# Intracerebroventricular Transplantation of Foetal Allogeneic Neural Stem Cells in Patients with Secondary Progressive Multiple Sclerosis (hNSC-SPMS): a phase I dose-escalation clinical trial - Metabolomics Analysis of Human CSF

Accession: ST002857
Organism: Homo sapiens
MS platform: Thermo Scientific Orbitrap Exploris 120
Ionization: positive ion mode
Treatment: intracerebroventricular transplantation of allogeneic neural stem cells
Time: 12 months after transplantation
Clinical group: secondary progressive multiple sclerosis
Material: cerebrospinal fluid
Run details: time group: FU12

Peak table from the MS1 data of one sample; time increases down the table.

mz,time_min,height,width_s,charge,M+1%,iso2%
144.1019,0.71,7.6e5,1,-,-,-
252.9720,0.71,7.6e5,1,-,-,-
165.0546,0.71,7.1e5,1,-,-,-
148.0604,0.71,6.2e5,1,-,-,-
244.0791,0.71,6.0e5,2,-,-,-
212.1029,0.71,5.7e5,1,-,-,-
171.1127,0.71,5.5e5,1,-,-,-
291.0698,0.71,5.4e5,1,-,-,-
211.0688,0.71,5.4e5,1,-,-,-
245.0767,0.71,4.7e5,1,-,-,-
173.0420,0.71,4.7e5,1,-,-,-
153.0658,0.71,4.7e5,1,-,-,-
157.0971,0.71,4.7e5,1,-,-,-
256.0927,0.71,4.6e5,1,-,-,-
349.0616,0.71,4.0e5,1,-,-,-
158.1175,0.71,3.9e5,1,-,-,-
283.1399,0.71,3.8e5,1,-,-,-
188.1280,0.71,3.6e5,1,-,-,-
189.0733,0.71,3.4e5,1,-,-,-
274.0920,0.71,3.4e5,1,-,-,-
224.1280,0.71,3.3e5,1,-,-,-
212.9995,0.71,3.2e5,1,-,-,-
289.0468,0.71,2.9e5,1,-,-,-
186.1124,0.71,2.6e5,1,-,-,-
148.9821,0.71,2.5e5,1,-,-,-
152.0473,0.71,2.5e5,1,-,-,-
156.0767,0.71,2.2e5,1,-,-,-
233.1131,0.71,2.2e5,1,-,-,-
148.0426,0.71,2.1e5,1,-,-,-
111.0554,0.71,1.9e5,1,-,-,-
172.1331,0.71,1.7e5,1,-,-,-
115.0504,0.71,1.6e5,1,-,-,-
143.0815,0.71,1.4e5,2,-,-,-
113.0347,0.71,1.4e5,1,-,-,-
268.1039,0.71,1.4e5,1,-,-,-
150.9977,0.71,1.2e5,1,-,-,-
221.0453,0.71,1.2e5,1,-,-,-
174.1124,0.71,1.0e5,1,-,-,-
201.9908,0.71,8.3e4,1,-,-,-
141.9586,0.71,3.5e5,1,-,-,-
191.9621,0.71,2.9e5,3,-,-,-
151.0964,0.71,2.4e5,1,-,-,-
175.0477,0.71,2.3e5,1,-,-,-
94.0652,0.71,2.1e5,1,-,-,-
285.2424,0.71,1.8e5,14,-,-,-
102.1279,0.71,1.8e5,2,-,-,-
128.0707,0.71,1.5e5,7,-,-,-
106.0500,0.71,1.5e5,2,-,-,-
263.0163,0.71,1.3e5,1,-,-,-
168.0655,0.71,1.1e5,1,-,-,-
108.0809,0.71,1.1e5,1,-,-,-
190.0709,0.71,1.0e5,1,-,-,-
76.0393,0.71,1.0e5,3,-,-,-
175.0016,0.71,9.5e4,1,-,-,-
152.0706,0.71,9.5e4,1,-,-,-
129.0547,0.71,9.4e4,3,-,-,-
168.0631,0.71,9.4e4,1,-,-,-
279.2318,0.71,8.8e4,4,-,-,-
212.0431,0.71,8.2e4,2,-,-,-
150.9356,0.71,6.3e4,3,-,-,-
135.0029,0.71,6.9e5,1,-,-,-
132.9873,0.71,5.3e5,1,-,-,-
181.0528,0.71,4.4e5,2,-,-,-
250.0379,0.71,3.9e5,1,-,-,-
182.9851,0.71,3.7e5,1,-,-,-
146.0812,0.71,1.6e5,2,-,-,-
330.1629,0.71,1.5e5,68,-,-,-
231.0838,0.71,1.4e5,1,-,-,-
272.0199,0.71,1.3e5,1,-,-,-
158.0811,0.71,1.1e5,4,-,-,-
87.0041,0.71,9.2e4,2,-,-,-
270.9665,0.71,6.2e4,2,-,-,-
265.9980,0.72,3.5e5,2,-,-,-
230.0213,0.72,1.6e5,2,-,-,-
380.9226,0.72,1.1e5,2,-,-,-
267.9952,0.72,9.5e4,1,-,-,-
233.0786,0.72,8.5e4,2,-,-,-
218.9197,0.72,7.5e4,1,-,-,-
595.1558,0.72,6.3e4,18,-,-,-
257.2111,0.72,6.2e4,6,-,-,-
372.7380,0.72,1.4e5,3,-,-,-
312.7823,0.72,1.4e5,4,-,-,-
374.7350,0.72,1.3e5,3,-,-,-
492.8459,0.72,1.2e5,2,-,-,-
496.8399,0.72,1.2e5,2,-,-,-
520.1391,0.72,1.1e5,68,-,-,-
441.1886,0.72,6.5e4,3,-,-,-
207.0141,0.72,5.6e4,2,-,-,-
270.7977,0.72,5.1e4,2,-,-,-
250.9960,0.72,5.1e4,1,-,-,-
181.0719,0.73,2.9e5,5,-,-,-
240.1805,0.73,1.8e5,2,-,-,-
316.7764,0.73,1.3e5,4,-,-,-
582.2076,0.73,9.6e4,4,-,-,-
432.6938,0.73,9.3e4,4,-,-,-
430.6968,0.73,8.8e4,5,-,-,-
376.7322,0.73,5.4e4,4,-,-,-
275.1100,0.73,5.1e4,2,-,-,-
366.9132,0.73,5.0e4,1,-,-,-
205.0971,0.73,1.6e5,4,-,-,-
